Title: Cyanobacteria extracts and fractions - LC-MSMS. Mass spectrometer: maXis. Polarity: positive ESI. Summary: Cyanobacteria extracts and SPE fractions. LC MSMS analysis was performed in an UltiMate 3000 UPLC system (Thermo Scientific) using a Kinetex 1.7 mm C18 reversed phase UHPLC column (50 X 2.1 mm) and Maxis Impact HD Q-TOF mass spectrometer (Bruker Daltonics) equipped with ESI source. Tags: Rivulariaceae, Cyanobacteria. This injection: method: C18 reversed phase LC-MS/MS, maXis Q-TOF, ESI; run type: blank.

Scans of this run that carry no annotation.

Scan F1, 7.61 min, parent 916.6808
916.6830:100 510.3901:40 104.0807:39 625.2194:36 184.0539:27 643.2311:25 913.2152:10 368.0406:9 511.3817:9 899.6755:9 492.3717:9 898.6785:8 548.5446:8 572.3482:7 530.5261:6 626.2318:6 512.3889:4 105.0861:4 184.8688:4 573.3458:4 366.8392:4

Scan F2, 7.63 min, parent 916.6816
916.6775:100 510.3877:60 625.2283:51 104.0796:45 511.3939:24 184.0526:23 643.2314:22 548.5471:15 898.6697:15 899.6720:14 903.5240:9 551.5630:8 433.2997:7 914.2162:7 158.9399:7 912.7368:7 204.0706:6 226.9335:6 492.3799:6 280.2540:6 407.2788:6 644.2304:6

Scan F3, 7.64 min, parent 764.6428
764.6431:100 184.0547:67 500.3919:26 501.3953:14 185.0569:11 762.6870:9 762.6179:8 761.5880:7 236.1357:7 761.6349:6 502.3965:6 482.3784:6 503.4067:4 109.0761:4 226.9359:4 236.2240:4 659.5608:4 682.4230:3 420.8758:3 709.5361:3

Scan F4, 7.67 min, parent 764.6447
764.6415:100 184.0549:71 500.3904:30 501.3946:18 482.3772:12 762.5969:10 761.6011:8 185.0591:7 236.1344:6 226.9361:5 658.5663:5 354.8855:4 80.9180:4 404.1143:4 625.5147:3 186.0575:3 237.1344:3 502.4002:3 104.0841:3 124.9749:3 427.2162:3 474.3820:3

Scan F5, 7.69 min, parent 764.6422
764.6442:100 184.0549:94 500.3948:39 236.1367:17 185.0581:17 501.3907:16 762.6177:10 482.3752:7 761.6138:7 184.8681:6 186.0577:6 86.0673:6 120.9417:6 658.5468:6 226.9361:5 95.0588:5 120.9658:4 437.1845:4 621.4572:4 81.0415:4 153.0666:4 184.9617:3

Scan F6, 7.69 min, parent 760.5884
184.0552:100 760.5956:13 500.3899:9 657.5461:4 674.5497:4 236.1368:3 124.9746:3 158.9432:3 185.0576:3 121.0774:3 380.3153:2 86.0677:2 341.2954:2 135.0591:2 244.8253:2 757.6321:2 226.9328:2 181.0670:2 474.4145:2 378.9686:2 673.5495:2 214.2131:2

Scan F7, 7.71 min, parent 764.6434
764.6420:100 184.0553:92 500.3931:34 501.3876:17 236.1371:14 185.0572:10 762.6019:8 502.3960:7 482.3857:7 184.8646:5 761.6017:5 674.5438:4 484.3874:4 124.9760:4 621.4557:3 483.3744:3 140.0494:3 400.8857:3 437.3710:3

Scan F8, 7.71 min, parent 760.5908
184.0548:100 500.3893:20 760.5935:9 86.0673:6 185.0620:5 482.3806:5 184.8698:5 657.5429:5 758.6674:4 216.9093:4 758.6273:3 501.3992:3 673.5327:3 236.1316:3 346.7817:2 353.2917:2 619.5705:2 64.9466:2 617.5417:2 415.2038:2

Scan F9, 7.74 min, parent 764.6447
764.6428:100 184.0546:67 500.3925:30 236.1367:13 762.5989:10 501.3916:9 482.3774:7 185.0570:5 762.6904:4 483.3792:4 762.5436:3 502.3906:3 186.0629:3 237.1398:3 674.5332:3 710.5284:3 742.8289:2 339.2772:2 549.3135:2

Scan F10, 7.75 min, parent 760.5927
184.0548:100 500.3903:19 760.5825:6 185.0572:6 482.3779:5 673.5433:4 758.6006:4 184.8674:3 236.1388:3 239.0787:3 657.5476:2 658.5525:2 501.3943:2 757.6106:2 140.0483:2 352.7892:2

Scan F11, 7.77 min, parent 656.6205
656.6202:100 654.5836:6 339.1814:6 184.8700:6 320.8513:6 636.6483:6 654.3569:5 534.4895:5 508.6801:5 144.0779:5 388.8465:5 162.8898:4 653.2745:4 327.1698:4

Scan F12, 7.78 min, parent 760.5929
184.0549:100 500.3891:16 760.6012:13 185.0574:8 501.3976:6 658.5507:6 380.3252:5 757.6390:4 124.9745:4 673.5358:4 619.5610:4 329.2338:3 701.5286:3 149.0220:3 236.1363:3 758.6580:3 242.8291:3 674.5233:3 178.9741:2 482.3781:2 216.9061:2 97.0741:2

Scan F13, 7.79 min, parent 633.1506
633.1490:100 357.0634:2 358.0653:2 301.0464:2 355.0565:2 184.8682:1 225.0467:1 356.0635:1 285.9978:1 223.0460:1 373.0888:1 286.9882:1 284.9962:1 361.0104:1 631.3298:1 80.9172:1 64.9457:1 299.0494:1 209.0159:1 312.1447:1 266.9880:1 631.6038:1

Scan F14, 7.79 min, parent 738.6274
738.6268:100 474.3746:15 500.3952:10 236.1368:6 456.3643:3 501.3909:3 735.6552:3 475.3791:3 482.3822:2 736.6248:2 359.0210:2 184.8718:2 380.3117:2 502.4021:2 736.6808:2 100.0846:1 184.0527:1 299.0489:1 144.0843:1 736.4540:1 476.3739:1 244.8210:1

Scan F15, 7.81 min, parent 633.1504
633.1495:100 357.0592:2 358.0696:1 299.0541:1 286.9937:1 301.0547:1 355.0595:1 227.0296:1 356.0615:1 223.0452:1 285.9963:1 224.0440:1 320.8553:1 281.0380:1 351.1310:1

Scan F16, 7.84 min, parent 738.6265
738.6264:100 474.3776:17 500.3903:13 236.1339:7 501.3950:5 475.3790:3 184.0566:3 482.3809:3 184.8725:2 299.0517:2 736.6102:2 476.3820:2 144.0811:2 359.0338:2 456.3622:2 502.4048:1 735.6801:1 483.3833:1 457.3801:1 95.0592:1 281.0506:1 346.7769:1

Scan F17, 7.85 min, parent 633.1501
633.1505:100 184.8679:11 158.9400:7 226.8628:7 346.7769:7 631.3942:6 285.8083:6 284.7976:5 99.9598:5 357.2004:5 616.4410:5 224.0521:5

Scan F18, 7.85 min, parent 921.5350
625.2200:100 626.2234:38 643.2326:30 627.2189:26 645.2318:19 644.2317:15 903.5266:14 628.2263:13 921.5232:12 642.2212:11 904.5302:10 917.7013:10 918.6959:8 646.2369:7 565.2061:6 104.0803:6 593.2000:6 595.1896:6 184.0557:5 500.4811:5 609.2318:5 154.9919:5

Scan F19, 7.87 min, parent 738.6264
738.6272:100 474.3756:15 500.3897:11 236.1354:6 475.3775:6 501.3976:5 456.3646:3 299.0494:2 184.8702:2 184.0551:2 483.3787:1 736.6075:1 735.6633:1 735.4725:1 380.3090:1 162.0892:1 502.4017:1 252.8669:1 482.3725:1 457.3587:1 458.3862:1 361.2665:1

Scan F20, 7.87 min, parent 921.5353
625.2227:100 626.2234:66 643.2328:52 627.2192:50 644.2346:29 645.2296:25 921.5396:18 903.5295:15 904.5248:15 918.6862:14 628.2289:14 917.6754:11 905.5139:10 511.3911:9 583.2051:9 642.2245:8 518.4860:8 184.0534:7 104.0813:6 354.8185:5 607.2626:5 105.0847:5

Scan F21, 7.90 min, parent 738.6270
738.6260:100 474.3734:14 500.3949:10 236.1347:8 475.3798:6 482.3822:4 736.6606:3 456.3606:3 162.0916:2 184.0564:2 735.4814:2 735.6488:2 736.5097:2 501.3982:1 599.4368:1 237.1337:1 284.7998:1 299.0478:1 697.5173:1 457.3711:1 128.9294:1 144.0778:1

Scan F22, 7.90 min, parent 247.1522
124.0624:100 165.0918:14 148.0626:14 107.0358:12 116.9476:9 189.0958:6 133.0557:6

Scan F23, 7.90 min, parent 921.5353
625.2222:100 626.2232:44 643.2313:37 627.2177:37 645.2338:17 644.2283:14 628.2224:10 921.5425:9 904.5276:9 642.2217:8 583.2130:8 917.6813:7 518.4846:7 903.5269:6 646.2358:6 593.1873:5 918.6798:5 511.3958:5 184.0545:4 537.1970:4 624.2156:3 905.5217:3

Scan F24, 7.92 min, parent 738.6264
738.6281:100 474.3737:17 500.3932:7 236.1335:6 475.3776:4 501.3979:4 482.3866:3 736.6727:2 736.6068:2 456.3621:2 483.3847:2 299.0482:2 502.3946:1 144.0794:1 427.2018:1 735.6589:1 184.0535:1 200.1105:1 338.1917:1 97.0344:1 369.2072:1 395.3020:1

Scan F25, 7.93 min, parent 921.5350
625.2217:100 627.2202:52 626.2252:38 643.2347:36 644.2340:19 645.2304:15 903.5298:15 917.6912:12 628.2220:9 593.1966:9 642.2192:8 921.5439:7 565.1884:6 583.2046:5 518.4843:5 905.5359:5 184.0535:4 904.5318:4 104.0798:4 584.2167:4 918.5840:4 786.6067:3

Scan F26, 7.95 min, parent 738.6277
738.6274:100 474.3743:13 500.3899:7 475.3759:4 236.1354:4 501.3966:3 456.3634:3 482.3795:2 144.0789:2 502.4077:2 299.0514:1 457.3766:1 735.6608:1 472.3979:1 149.0244:1 736.6639:1 100.0856:1 483.3878:1 446.7080:1 298.2671:1 239.0820:1 427.3576:1

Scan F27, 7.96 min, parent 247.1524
124.0628:100 148.0650:21 165.0938:16 107.0353:7 149.0728:5 135.9447:5 188.0839:5

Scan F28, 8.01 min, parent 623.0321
623.0318:100 540.0045:87 477.9853:31 558.0159:25 393.9634:18 475.9902:15 455.9841:14 413.9723:13 541.0074:11 415.9683:11 331.9447:8 351.9514:8 457.9791:4 478.9849:4 269.9246:4

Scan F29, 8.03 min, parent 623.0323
623.0314:100 540.0040:80 477.9855:30 558.0151:27 475.9897:16 393.9632:16 455.9817:14 413.9723:11 415.9680:10 541.0047:9 331.9449:9 351.9514:5 457.9778:5 395.9609:4 289.9308:4 559.0156:3

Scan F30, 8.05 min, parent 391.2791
149.0013:100 184.8709:41 389.1864:16 150.0051:16 225.0292:8 227.0043:7 177.0711:6 95.0589:5 121.0041:5 389.2667:5
